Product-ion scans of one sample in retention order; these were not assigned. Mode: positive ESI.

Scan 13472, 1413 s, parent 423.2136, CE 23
| m/z | rel. int. |
|---|---|
| 64.9682 | 9 |
| 193.1717 | 8 |
| 232.7798 | 9 |
| 265.2085 | 9 |
| 423.2141 | 100 |

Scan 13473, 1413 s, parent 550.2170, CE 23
| m/z | rel. int. |
|---|---|
| 93.9005 | 86 |
| 114.1226 | 87 |
| 160.9225 | 96 |
| 208.8605 | 83 |
| 216.9766 | 100 |
| 219.2054 | 89 |
| 294.8268 | 96 |
| 325.8908 | 89 |
| 347.6714 | 98 |
| 410.8291 | 94 |
| 424.0640 | 98 |

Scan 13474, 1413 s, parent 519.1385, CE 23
| m/z | rel. int. |
|---|---|
| 83.8647 | 72 |
| 147.8620 | 76 |
| 199.1721 | 76 |
| 236.0962 | 73 |
| 299.0612 | 100 |
| 493.2468 | 77 |

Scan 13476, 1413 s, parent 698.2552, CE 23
| m/z | rel. int. |
|---|---|
| 101.0964 | 40 |
| 123.9594 | 40 |
| 165.9008 | 38 |
| 186.8225 | 44 |
| 221.0841 | 65 |
| 225.0426 | 43 |
| 239.0955 | 100 |
| 295.1034 | 75 |
| 369.1211 | 43 |
| 459.0185 | 45 |

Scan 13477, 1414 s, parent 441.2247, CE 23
| m/z | rel. int. |
|---|---|
| 84.9550 | 4 |
| 108.8769 | 4 |
| 226.7990 | 4 |
| 291.7733 | 5 |
| 366.9266 | 4 |
| 441.2245 | 100 |

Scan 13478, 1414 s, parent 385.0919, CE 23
| m/z | rel. int. |
|---|---|
| 67.6199 | 11 |
| 73.2598 | 11 |
| 83.6111 | 10 |
| 116.7911 | 12 |
| 139.2932 | 10 |
| 385.0917 | 100 |

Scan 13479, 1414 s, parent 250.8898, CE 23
| m/z | rel. int. |
|---|---|
| 82.0051 | 66 |
| 88.8908 | 75 |
| 135.0807 | 100 |
| 158.8270 | 64 |

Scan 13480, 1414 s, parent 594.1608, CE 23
| m/z | rel. int. |
|---|---|
| 64.3261 | 100 |
| 66.5804 | 99 |
| 68.4180 | 87 |
| 70.3736 | 97 |
| 87.1603 | 98 |
| 87.1637 | 92 |
| 117.3845 | 97 |
| 123.5018 | 85 |
| 123.7898 | 100 |
| 124.5806 | 96 |
| 198.2868 | 100 |

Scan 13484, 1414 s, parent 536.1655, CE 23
| m/z | rel. int. |
|---|---|
| 89.0539 | 19 |
| 161.0415 | 22 |
| 193.8613 | 22 |
| 206.7658 | 20 |
| 281.0511 | 30 |
| 299.0619 | 100 |
| 415.0367 | 36 |
| 503.1055 | 34 |

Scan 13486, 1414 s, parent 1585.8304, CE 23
| m/z | rel. int. |
|---|---|
| 213.4263 | 87 |
| 221.1312 | 87 |
| 244.2899 | 85 |
| 267.6205 | 100 |
| 465.8315 | 84 |
| 501.1551 | 79 |
| 638.1788 | 84 |

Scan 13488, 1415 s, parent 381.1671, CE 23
| m/z | rel. int. |
|---|---|
| 55.9001 | 6 |
| 76.9773 | 6 |
| 312.8605 | 25 |
| 330.8706 | 12 |
| 345.2368 | 7 |
| 381.1673 | 100 |

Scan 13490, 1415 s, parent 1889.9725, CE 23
| m/z | rel. int. |
|---|---|
| 162.8094 | 81 |
| 194.8656 | 84 |
| 239.3206 | 92 |
| 367.8614 | 85 |
| 399.1942 | 86 |
| 645.3554 | 100 |
| 674.4312 | 84 |
| 993.6099 | 93 |

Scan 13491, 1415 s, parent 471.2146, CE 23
| m/z | rel. int. |
|---|---|
| 137.1554 | 25 |
| 140.0485 | 33 |
| 287.9156 | 24 |
| 428.3686 | 25 |
| 471.2141 | 100 |

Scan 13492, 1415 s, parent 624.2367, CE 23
| m/z | rel. int. |
|---|---|
| 119.9537 | 51 |
| 202.0656 | 100 |
| 275.2122 | 45 |

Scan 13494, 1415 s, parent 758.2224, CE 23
| m/z | rel. int. |
|---|---|
| 149.0452 | 11 |
| 221.0847 | 21 |
| 225.0431 | 7 |
| 239.0954 | 19 |
| 281.0510 | 30 |
| 295.1039 | 11 |
| 299.0617 | 100 |
| 341.0184 | 11 |
| 355.0705 | 42 |
| 359.0299 | 32 |
| 415.0367 | 40 |
| 429.0889 | 59 |
| 503.1070 | 54 |
| 758.2280 | 7 |

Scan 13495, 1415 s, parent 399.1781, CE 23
| m/z | rel. int. |
|---|---|
| 60.5943 | 2 |
| 99.6970 | 3 |
| 127.4797 | 2 |
| 165.9130 | 3 |
| 168.4558 | 2 |
| 260.6504 | 2 |
| 261.5452 | 2 |
| 283.9739 | 2 |
| 290.6633 | 3 |
| 399.1776 | 100 |

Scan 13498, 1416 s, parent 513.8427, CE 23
| m/z | rel. int. |
|---|---|
| 72.9085 | 75 |
| 76.0122 | 62 |
| 81.0558 | 72 |
| 115.1216 | 67 |
| 131.0712 | 77 |
| 206.0582 | 69 |
| 302.1716 | 100 |
| 331.2134 | 73 |

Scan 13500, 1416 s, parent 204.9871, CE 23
| m/z | rel. int. |
|---|---|
| 56.0698 | 12 |
| 62.0445 | 10 |
| 84.9596 | 13 |
| 204.9867 | 100 |

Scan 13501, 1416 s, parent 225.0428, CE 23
| m/z | rel. int. |
|---|---|
| 52.9813 | 28 |
| 61.0507 | 38 |
| 73.0549 | 31 |
| 87.9566 | 29 |
| 201.1611 | 29 |
| 206.1488 | 29 |
| 211.7646 | 28 |
| 212.9777 | 26 |
| 225.0429 | 100 |

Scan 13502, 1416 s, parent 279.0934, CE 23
| m/z | rel. int. |
|---|---|
| 61.9399 | 33 |
| 80.9478 | 38 |
| 202.2431 | 32 |
| 207.1621 | 31 |
| 239.1272 | 36 |
| 279.0931 | 100 |

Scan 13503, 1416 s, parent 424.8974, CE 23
| m/z | rel. int. |
|---|---|
| 61.9442 | 97 |
| 85.0355 | 83 |
| 91.8777 | 78 |
| 110.0811 | 81 |
| 146.0186 | 72 |
| 207.1248 | 79 |
| 210.1915 | 78 |
| 279.2561 | 87 |
| 322.9974 | 100 |
| 334.2301 | 84 |
| 373.8590 | 75 |

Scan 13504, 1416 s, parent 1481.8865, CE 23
| m/z | rel. int. |
|---|---|
| 203.1332 | 90 |
| 267.1233 | 95 |
| 390.8580 | 96 |
| 503.0692 | 90 |
| 524.0652 | 87 |
| 690.6830 | 78 |
| 836.2712 | 96 |
| 875.8773 | 86 |
| 1121.2091 | 100 |
| 1251.3785 | 91 |

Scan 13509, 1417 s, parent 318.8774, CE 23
| m/z | rel. int. |
|---|---|
| 68.2279 | 80 |
| 80.0903 | 85 |
| 88.8681 | 87 |
| 89.2586 | 87 |
| 147.3218 | 87 |
| 158.4687 | 88 |
| 161.0023 | 90 |
| 270.5381 | 100 |

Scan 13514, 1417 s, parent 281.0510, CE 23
| m/z | rel. int. |
|---|---|
| 54.2489 | 56 |
| 60.8180 | 46 |
| 61.3021 | 49 |
| 67.9450 | 51 |
| 90.9737 | 47 |
| 113.7750 | 47 |
| 168.3001 | 47 |
| 179.5242 | 53 |
| 245.4849 | 54 |
| 281.0515 | 100 |

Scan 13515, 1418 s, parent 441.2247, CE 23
| m/z | rel. int. |
|---|---|
| 60.9096 | 91 |
| 70.0059 | 97 |
| 149.9353 | 82 |
| 199.1989 | 92 |
| 285.9663 | 100 |
| 308.9037 | 88 |
| 391.7474 | 75 |

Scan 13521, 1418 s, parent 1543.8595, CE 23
| m/z | rel. int. |
|---|---|
| 151.9280 | 83 |
| 175.5366 | 82 |
| 180.6410 | 90 |
| 227.0294 | 87 |
| 252.5844 | 84 |
| 355.8377 | 88 |
| 522.1992 | 84 |
| 731.2308 | 96 |
| 848.6251 | 88 |
| 981.7422 | 100 |
| 1266.8376 | 100 |

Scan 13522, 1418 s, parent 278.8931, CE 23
| m/z | rel. int. |
|---|---|
| 50.7594 | 95 |
| 60.5567 | 99 |
| 88.2549 | 100 |
| 89.1736 | 87 |
| 110.5108 | 99 |
| 121.3130 | 87 |
| 128.9023 | 94 |
| 199.3256 | 92 |
| 273.9453 | 93 |

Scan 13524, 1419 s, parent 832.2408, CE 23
| m/z | rel. int. |
|---|---|
| 141.9753 | 7 |
| 211.1868 | 9 |
| 221.0843 | 13 |
| 239.0959 | 14 |
| 281.0525 | 14 |
| 299.0617 | 33 |
| 355.0700 | 100 |
| 359.0306 | 9 |
| 415.0360 | 23 |
| 429.0892 | 17 |
| 507.8487 | 8 |

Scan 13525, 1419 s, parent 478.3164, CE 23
| m/z | rel. int. |
|---|---|
| 71.9108 | 83 |
| 73.0863 | 90 |
| 122.9169 | 100 |
| 124.0821 | 83 |

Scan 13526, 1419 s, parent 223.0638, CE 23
| m/z | rel. int. |
|---|---|
| 69.0961 | 14 |
| 76.9798 | 16 |
| 117.9759 | 15 |
| 223.0640 | 100 |

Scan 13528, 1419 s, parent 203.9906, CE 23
| m/z | rel. int. |
|---|---|
| 84.0270 | 17 |
| 190.9950 | 20 |
| 203.9906 | 100 |

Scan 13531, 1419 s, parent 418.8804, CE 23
| m/z | rel. int. |
|---|---|
| 56.0524 | 73 |
| 101.0523 | 74 |
| 115.8979 | 82 |
| 236.2175 | 73 |
| 282.9044 | 100 |
| 308.9388 | 83 |

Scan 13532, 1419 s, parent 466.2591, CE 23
| m/z | rel. int. |
|---|---|
| 98.9678 | 92 |
| 162.0661 | 88 |
| 243.1141 | 100 |
| 348.3887 | 100 |
| 361.3036 | 88 |
| 367.8354 | 85 |
| 400.0256 | 97 |

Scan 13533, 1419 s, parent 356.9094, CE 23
| m/z | rel. int. |
|---|---|
| 239.0589 | 96 |
| 266.8033 | 100 |
| 290.1367 | 100 |

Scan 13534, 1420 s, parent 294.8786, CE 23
| m/z | rel. int. |
|---|---|
| 50.9675 | 40 |
| 62.9668 | 44 |
| 87.1052 | 42 |
| 110.0885 | 38 |
| 127.0346 | 45 |
| 146.9201 | 46 |
| 164.9204 | 100 |
| 259.8256 | 47 |
| 272.0352 | 43 |

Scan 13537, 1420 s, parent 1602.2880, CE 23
| m/z | rel. int. |
|---|---|
| 176.3309 | 74 |
| 243.9372 | 83 |
| 284.9331 | 83 |
| 405.7469 | 75 |
| 415.9846 | 78 |
| 612.8558 | 83 |
| 966.1035 | 99 |
| 1246.4501 | 100 |

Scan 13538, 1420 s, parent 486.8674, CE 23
| m/z | rel. int. |
|---|---|
| 53.5455 | 85 |
| 54.3106 | 85 |
| 61.5473 | 83 |
| 70.7831 | 94 |
| 282.5680 | 100 |
| 377.7073 | 100 |

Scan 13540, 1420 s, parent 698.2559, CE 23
| m/z | rel. int. |
|---|---|
| 78.8819 | 94 |
| 289.9770 | 100 |
| 526.9634 | 100 |
| 552.3530 | 98 |

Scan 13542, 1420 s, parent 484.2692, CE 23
| m/z | rel. int. |
|---|---|
| 81.0760 | 65 |
| 86.9206 | 65 |
| 93.0955 | 54 |
| 97.0283 | 62 |
| 163.0377 | 73 |
| 221.9274 | 58 |
| 326.0355 | 68 |
| 412.7737 | 72 |
| 484.2755 | 100 |

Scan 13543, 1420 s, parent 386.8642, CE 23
| m/z | rel. int. |
|---|---|
| 56.8270 | 57 |
| 59.2188 | 60 |
| 61.3184 | 62 |
| 73.7239 | 64 |
| 94.2353 | 66 |
| 94.6130 | 58 |
| 98.2775 | 67 |
| 102.4688 | 62 |
| 104.9868 | 59 |
| 114.3771 | 54 |
| 121.3997 | 61 |
| 188.0891 | 61 |
| 202.0656 | 100 |

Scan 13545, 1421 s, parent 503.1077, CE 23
| m/z | rel. int. |
|---|---|
| 70.9717 | 28 |
| 149.0450 | 38 |
| 202.0890 | 44 |
| 221.0831 | 30 |
| 281.0508 | 31 |
| 299.0625 | 91 |
| 415.0380 | 100 |
| 503.1068 | 26 |

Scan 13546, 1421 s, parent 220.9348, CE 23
| m/z | rel. int. |
|---|---|
| 90.9767 | 100 |
| 157.1554 | 12 |
| 202.0657 | 28 |

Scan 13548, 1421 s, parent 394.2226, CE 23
| m/z | rel. int. |
|---|---|
| 50.9369 | 88 |
| 69.0920 | 86 |
| 171.8548 | 89 |
| 183.0615 | 100 |
| 303.8295 | 96 |
| 372.8410 | 83 |

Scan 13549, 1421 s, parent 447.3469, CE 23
| m/z | rel. int. |
|---|---|
| 52.9325 | 89 |
| 120.8947 | 100 |
| 124.9143 | 91 |
| 130.1049 | 88 |
| 295.8942 | 88 |
| 342.8795 | 95 |
| 433.8072 | 94 |

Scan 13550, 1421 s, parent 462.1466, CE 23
| m/z | rel. int. |
|---|---|
| 57.0766 | 85 |
| 82.9580 | 86 |
| 126.8262 | 74 |
| 164.0776 | 82 |
| 254.8625 | 88 |
| 426.8933 | 100 |

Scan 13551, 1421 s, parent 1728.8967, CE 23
| m/z | rel. int. |
|---|---|
| 202.0887 | 100 |
| 262.0259 | 47 |
| 267.6906 | 57 |
| 747.1969 | 54 |
| 952.8248 | 53 |
| 991.7911 | 53 |
| 1297.8936 | 52 |

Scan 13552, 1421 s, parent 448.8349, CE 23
| m/z | rel. int. |
|---|---|
| 66.9772 | 74 |
| 70.0574 | 70 |
| 132.1411 | 75 |
| 154.9193 | 67 |
| 161.1564 | 79 |
| 312.8596 | 100 |
| 380.8484 | 82 |
| 420.0956 | 74 |

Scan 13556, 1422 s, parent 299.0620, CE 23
| m/z | rel. int. |
|---|---|
| 55.0388 | 91 |
| 74.9641 | 97 |
| 75.0233 | 91 |
| 85.0736 | 91 |
| 93.9216 | 99 |
| 129.8364 | 94 |
| 242.8176 | 100 |

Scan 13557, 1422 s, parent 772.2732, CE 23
| m/z | rel. int. |
|---|---|
| 80.9481 | 100 |
| 153.9312 | 85 |
| 177.2001 | 81 |
| 181.1115 | 83 |
| 182.7942 | 84 |
| 219.1958 | 91 |
| 342.7400 | 86 |
| 350.8833 | 88 |
| 531.6147 | 78 |
| 558.9637 | 89 |
| 689.8772 | 91 |

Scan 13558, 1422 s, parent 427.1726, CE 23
| m/z | rel. int. |
|---|---|
| 63.9816 | 15 |
| 88.8968 | 15 |
| 88.9781 | 18 |
| 176.8790 | 15 |
| 186.1251 | 15 |
| 361.9922 | 14 |
| 368.1949 | 14 |
| 427.1736 | 100 |

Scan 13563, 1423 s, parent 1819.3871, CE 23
| m/z | rel. int. |
|---|---|
| 152.7147 | 80 |
| 199.6715 | 100 |
| 231.0637 | 85 |
| 244.7165 | 81 |
| 269.7470 | 77 |
| 400.1054 | 88 |
| 463.4139 | 83 |
| 636.5656 | 89 |
| 1611.8129 | 99 |

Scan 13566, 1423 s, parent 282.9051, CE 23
| m/z | rel. int. |
|---|---|
| 142.9283 | 100 |
| 181.9706 | 86 |
| 258.0861 | 94 |
| 273.1686 | 93 |

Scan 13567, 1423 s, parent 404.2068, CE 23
| m/z | rel. int. |
|---|---|
| 66.5651 | 93 |
| 75.6001 | 89 |
| 80.2492 | 91 |
| 82.9127 | 84 |
| 241.5547 | 93 |
| 354.9438 | 100 |
| 382.6066 | 87 |

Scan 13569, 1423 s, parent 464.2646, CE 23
| m/z | rel. int. |
|---|---|
| 53.2700 | 100 |
| 68.8760 | 97 |
| 92.8953 | 84 |
| 106.3137 | 93 |

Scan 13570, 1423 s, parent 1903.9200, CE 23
| m/z | rel. int. |
|---|---|
| 215.1716 | 83 |
| 253.9032 | 74 |
| 277.3928 | 93 |
| 333.8161 | 75 |
| 426.0458 | 75 |
| 1777.9005 | 100 |

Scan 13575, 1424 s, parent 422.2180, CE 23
| m/z | rel. int. |
|---|---|
| 67.0438 | 84 |
| 76.8756 | 85 |
| 330.2564 | 88 |
| 338.2000 | 100 |
| 378.4247 | 100 |

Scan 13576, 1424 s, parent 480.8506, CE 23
| m/z | rel. int. |
|---|---|
| 56.7093 | 97 |
| 69.2834 | 92 |
| 74.0384 | 100 |
| 99.2123 | 94 |
| 247.2758 | 92 |
| 405.3549 | 90 |

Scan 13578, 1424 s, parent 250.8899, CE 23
| m/z | rel. int. |
|---|---|
| 68.8816 | 48 |
| 103.9158 | 48 |
| 116.1148 | 48 |
| 117.0909 | 69 |
| 135.0802 | 100 |

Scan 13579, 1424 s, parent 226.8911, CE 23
| m/z | rel. int. |
|---|---|
| 167.8154 | 64 |
| 202.0890 | 100 |
| 202.7623 | 59 |
| 226.8920 | 63 |

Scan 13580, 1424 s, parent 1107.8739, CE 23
| m/z | rel. int. |
|---|---|
| 124.6619 | 82 |
| 153.5282 | 72 |
| 157.9286 | 86 |
| 576.3278 | 86 |
| 590.0179 | 100 |

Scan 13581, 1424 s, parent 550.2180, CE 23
| m/z | rel. int. |
|---|---|
| 69.0083 | 72 |
| 92.9021 | 78 |
| 107.1968 | 76 |
| 135.5942 | 68 |
| 155.6979 | 100 |
| 165.6833 | 81 |
| 176.9977 | 73 |

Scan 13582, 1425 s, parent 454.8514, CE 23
| m/z | rel. int. |
|---|---|
| 82.0703 | 69 |
| 136.8710 | 92 |
| 177.1225 | 91 |
| 186.1464 | 87 |
| 213.0433 | 100 |
| 224.9225 | 77 |
| 429.2212 | 85 |

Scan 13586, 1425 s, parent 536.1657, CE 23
| m/z | rel. int. |
|---|---|
| 63.0621 | 38 |
| 166.8999 | 32 |
| 189.9141 | 33 |
| 210.9069 | 34 |
| 281.0515 | 49 |
| 299.0622 | 100 |
| 304.8429 | 40 |
| 415.0359 | 64 |
| 503.1045 | 54 |

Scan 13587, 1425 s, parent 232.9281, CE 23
| m/z | rel. int. |
|---|---|
| 88.9784 | 100 |
| 114.9966 | 86 |
| 139.8160 | 91 |

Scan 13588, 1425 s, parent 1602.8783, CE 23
| m/z | rel. int. |
|---|---|
| 155.5993 | 57 |
| 180.5273 | 55 |
| 187.7810 | 58 |
| 198.4787 | 51 |
| 202.0889 | 100 |
| 227.7478 | 49 |
| 233.3448 | 55 |
| 244.5674 | 52 |
| 552.1172 | 63 |
| 613.8155 | 52 |
| 771.4728 | 61 |
| 1497.0500 | 57 |

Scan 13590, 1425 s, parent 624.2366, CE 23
| m/z | rel. int. |
|---|---|
| 80.1017 | 54 |
| 91.8786 | 53 |
| 189.1013 | 54 |
| 239.0958 | 100 |
| 299.0615 | 57 |
| 305.0032 | 61 |
| 337.1545 | 53 |
| 382.3879 | 58 |
| 550.7186 | 58 |

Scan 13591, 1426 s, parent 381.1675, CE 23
| m/z | rel. int. |
|---|---|
| 54.9910 | 8 |
| 108.9143 | 7 |
| 172.9919 | 8 |
| 202.0656 | 11 |
| 312.8602 | 20 |
| 381.1671 | 100 |

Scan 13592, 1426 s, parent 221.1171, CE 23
| m/z | rel. int. |
|---|---|
| 90.9766 | 38 |
| 103.1149 | 8 |
| 110.1233 | 7 |
| 117.9490 | 6 |
| 128.8508 | 8 |
| 167.1506 | 8 |
| 195.8687 | 7 |
| 221.1175 | 100 |

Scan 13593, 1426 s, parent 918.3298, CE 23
| m/z | rel. int. |
|---|---|
| 202.0888 | 100 |
| 455.2893 | 51 |
| 595.3062 | 58 |
| 668.8708 | 51 |
| 744.8392 | 58 |

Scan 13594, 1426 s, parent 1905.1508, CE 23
| m/z | rel. int. |
|---|---|
| 172.4489 | 59 |
| 195.3166 | 67 |
| 202.0888 | 100 |
| 214.9281 | 58 |
| 273.7727 | 66 |
| 419.8173 | 68 |
| 536.3571 | 63 |
| 581.3384 | 72 |
| 1506.3835 | 73 |
| 1754.6891 | 67 |

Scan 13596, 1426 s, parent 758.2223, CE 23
| m/z | rel. int. |
|---|---|
| 80.9482 | 7 |
| 149.0450 | 12 |
| 167.0558 | 16 |
| 169.9401 | 7 |
| 221.0847 | 12 |
| 239.0953 | 19 |
| 281.0515 | 30 |
| 299.0619 | 100 |
| 341.0195 | 6 |
| 355.0702 | 48 |
| 359.0293 | 37 |
| 415.0361 | 52 |
| 429.0884 | 70 |
| 503.1076 | 46 |

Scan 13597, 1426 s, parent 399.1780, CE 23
| m/z | rel. int. |
|---|---|
| 157.1959 | 2 |
| 187.8490 | 3 |
| 229.1397 | 3 |
| 399.1779 | 100 |

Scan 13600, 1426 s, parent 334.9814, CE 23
| m/z | rel. int. |
|---|---|
| 51.0319 | 70 |
| 78.1080 | 75 |
| 89.0080 | 71 |
| 143.9454 | 74 |
| 205.0234 | 100 |
| 266.2344 | 68 |

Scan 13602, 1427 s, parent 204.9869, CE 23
| m/z | rel. int. |
|---|---|
| 48.9222 | 13 |
| 85.0471 | 15 |
| 88.9780 | 16 |
| 168.1886 | 13 |
| 204.9867 | 100 |

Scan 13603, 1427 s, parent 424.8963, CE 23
| m/z | rel. int. |
|---|---|
| 51.9557 | 87 |
| 66.0327 | 82 |
| 69.9958 | 83 |
| 71.0709 | 92 |
| 82.0771 | 92 |
| 95.9688 | 77 |
| 147.0653 | 87 |
| 174.9964 | 91 |
| 247.2872 | 87 |
| 303.0908 | 100 |
| 421.1427 | 89 |

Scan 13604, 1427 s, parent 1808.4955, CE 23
| m/z | rel. int. |
|---|---|
| 191.3391 | 78 |
| 195.0856 | 80 |
| 236.1902 | 81 |
| 290.9174 | 86 |
| 623.7159 | 100 |
| 785.2634 | 84 |

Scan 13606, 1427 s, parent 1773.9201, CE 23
| m/z | rel. int. |
|---|---|
| 161.8883 | 81 |
| 189.9755 | 92 |
| 196.4447 | 95 |
| 220.0640 | 95 |
| 241.3227 | 88 |
| 274.6427 | 97 |
| 342.5208 | 88 |
| 595.3544 | 100 |

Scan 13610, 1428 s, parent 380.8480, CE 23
| m/z | rel. int. |
|---|---|
| 72.0253 | 30 |
| 105.9259 | 29 |
| 182.9258 | 30 |
| 204.0368 | 30 |
| 266.0905 | 28 |
| 312.8608 | 100 |

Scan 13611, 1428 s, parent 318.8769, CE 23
| m/z | rel. int. |
|---|---|
| 86.0356 | 69 |
| 94.9554 | 76 |
| 97.9927 | 65 |
| 153.0018 | 62 |
| 228.9395 | 80 |
| 241.1247 | 94 |
| 250.8892 | 100 |
| 285.1858 | 77 |

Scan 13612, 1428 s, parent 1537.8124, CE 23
| m/z | rel. int. |
|---|---|
| 169.2743 | 77 |
| 204.0253 | 86 |
| 230.9944 | 67 |
| 236.3883 | 75 |
| 469.4026 | 72 |
| 843.4428 | 87 |
| 1040.3027 | 92 |
| 1122.1123 | 100 |

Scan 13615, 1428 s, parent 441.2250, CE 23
| m/z | rel. int. |
|---|---|
| 137.0431 | 5 |
| 140.1218 | 4 |
| 203.0704 | 4 |
| 271.7418 | 5 |
| 400.9325 | 5 |
| 441.2244 | 100 |

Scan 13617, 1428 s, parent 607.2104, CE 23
| m/z | rel. int. |
|---|---|
| 170.0295 | 88 |
| 261.2383 | 76 |
| 295.6807 | 79 |
| 437.0466 | 87 |
| 472.5253 | 100 |
| 593.4025 | 82 |

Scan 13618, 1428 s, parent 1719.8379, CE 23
| m/z | rel. int. |
|---|---|
| 152.1807 | 90 |
| 227.4549 | 85 |
| 236.1260 | 79 |
| 276.8062 | 79 |
| 348.5911 | 83 |
| 412.9620 | 82 |
| 467.6253 | 98 |
| 573.8710 | 87 |
| 625.0784 | 94 |
| 1229.2466 | 83 |
| 1669.2853 | 100 |

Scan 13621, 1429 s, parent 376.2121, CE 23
| m/z | rel. int. |
|---|---|
| 78.0647 | 98 |
| 83.0952 | 94 |
| 126.9532 | 92 |
| 180.0193 | 100 |

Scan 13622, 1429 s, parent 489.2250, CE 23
| m/z | rel. int. |
|---|---|
| 89.0089 | 7 |
| 104.1013 | 7 |
| 156.0708 | 7 |
| 248.8691 | 6 |
| 285.8395 | 7 |
| 439.3474 | 7 |
| 462.9298 | 8 |
| 481.3619 | 8 |
| 489.2246 | 100 |

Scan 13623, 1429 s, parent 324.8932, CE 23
| m/z | rel. int. |
|---|---|
| 50.6077 | 82 |
| 52.7042 | 92 |
| 56.5306 | 91 |
| 83.4431 | 86 |
| 84.3574 | 94 |
| 94.5164 | 85 |
| 109.9018 | 85 |
| 161.7606 | 80 |
| 172.9421 | 81 |
| 200.5576 | 73 |
| 260.0610 | 100 |

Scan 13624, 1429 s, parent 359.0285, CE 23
| m/z | rel. int. |
|---|---|
| 53.2561 | 76 |
| 80.7583 | 75 |
| 101.2027 | 80 |
| 140.6733 | 72 |
| 237.7357 | 75 |
| 313.7378 | 100 |
| 352.7702 | 82 |

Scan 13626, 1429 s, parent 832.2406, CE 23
| m/z | rel. int. |
|---|---|
| 220.8022 | 10 |
| 221.0852 | 12 |
| 281.0514 | 12 |
| 299.0619 | 20 |
| 355.0700 | 100 |
| 415.0368 | 12 |
| 429.0863 | 11 |
| 503.5349 | 9 |
| 522.0960 | 9 |
| 560.1637 | 9 |

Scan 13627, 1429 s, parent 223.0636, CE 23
| m/z | rel. int. |
|---|---|
| 92.9673 | 12 |
| 116.1182 | 12 |
| 217.2090 | 13 |
| 223.0638 | 100 |

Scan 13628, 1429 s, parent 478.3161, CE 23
| m/z | rel. int. |
|---|---|
| 61.9379 | 100 |
| 99.9983 | 80 |
| 100.0502 | 87 |
| 176.8739 | 98 |
| 270.8222 | 86 |
| 306.0463 | 90 |
| 327.0882 | 98 |

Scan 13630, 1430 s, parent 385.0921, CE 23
| m/z | rel. int. |
|---|---|
| 50.9714 | 13 |
| 80.0452 | 14 |
| 196.2426 | 18 |
| 202.0658 | 21 |
| 385.0920 | 100 |

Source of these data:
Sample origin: Homo sapiens
Mass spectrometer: Thermo Orbitrap Exploris 240
Strain: HFF-hTERT fibroblasts
Material: cultured fibroblast cells
Time: 24 hours post infection
Treatment: HCMV infection (TB40/E-GFP)
Sample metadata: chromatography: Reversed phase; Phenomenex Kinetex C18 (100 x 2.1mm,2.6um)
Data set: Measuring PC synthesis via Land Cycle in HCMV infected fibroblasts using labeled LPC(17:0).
